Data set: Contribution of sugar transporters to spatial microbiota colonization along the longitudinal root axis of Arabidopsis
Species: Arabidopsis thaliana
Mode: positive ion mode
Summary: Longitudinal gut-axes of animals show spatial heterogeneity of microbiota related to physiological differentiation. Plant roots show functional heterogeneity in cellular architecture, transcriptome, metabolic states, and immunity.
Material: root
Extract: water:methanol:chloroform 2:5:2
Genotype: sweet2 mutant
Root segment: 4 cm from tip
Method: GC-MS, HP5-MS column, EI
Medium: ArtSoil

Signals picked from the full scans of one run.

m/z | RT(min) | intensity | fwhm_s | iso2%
132.0 | 16.93 | 3.3e3 | 7 | -
339.3 | 16.93 | 6.8e3 | 2 | -
116.0 | 16.93 | 1.7e3 | 7 | -
262.1 | 16.96 | 2.8e3 | 2 | -
394.2 | 16.96 | 2.5e3 | 2 | 21
305.1 | 16.96 | 2.1e3 | 2 | -
336.1 | 16.96 | 1.5e3 | 2 | -
365.1 | 16.96 | 1.4e3 | 2 | -
202.0 | 16.96 | 1.3e3 | 3 | -
219.0 | 16.96 | 1.1e3 | 2 | -
337.2 | 16.96 | 1.1e3 | 2 | -
217.1 | 16.97 | 6.7e3 | 3 | -
364.2 | 16.97 | 2.6e3 | 2 | -
393.1 | 16.97 | 1.9e3 | 2 | -
100.0 | 16.97 | 1.8e3 | 3 | -
221.0 | 16.97 | 1.6e3 | 3 | -
113.9 | 16.97 | 1.3e3 | 2 | -
277.0 | 16.97 | 1.2e3 | 2 | -
172.0 | 16.97 | 1.2e3 | 2 | -
263.0 | 16.97 | 1.2e3 | 2 | -
189.0 | 16.97 | 2.7e3 | 2 | -
218.0 | 16.97 | 1.8e3 | 3 | -
306.0 | 16.97 | 1.1e3 | 2 | -
357.2 | 16.99 | 9.0e3 | 2 | 15
372.1 | 17.00 | 1.2e3 | 2 | -
215.1 | 17.05 | 8.2e3 | 2 | -
188.1 | 17.05 | 7.3e3 | 2 | -
91.0 | 17.05 | 3.3e3 | 2 | -
210.2 | 17.05 | 3.3e3 | 2 | -
153.1 | 17.05 | 2.1e3 | 2 | -
200.1 | 17.05 | 1.6e3 | 2 | -
265.1 | 17.05 | 1.2e3 | 2 | -
94.1 | 17.05 | 1.1e3 | 3 | -
105.0 | 17.05 | 1.0e4 | 2 | -
61.0 | 17.05 | 8.5e3 | 2 | 10
89.0 | 17.05 | 8.0e3 | 2 | -
99.1 | 17.05 | 8.0e3 | 2 | -
112.1 | 17.05 | 7.7e3 | 2 | -
70.1 | 17.05 | 7.5e3 | 2 | -
135.0 | 17.05 | 6.7e3 | 2 | 28
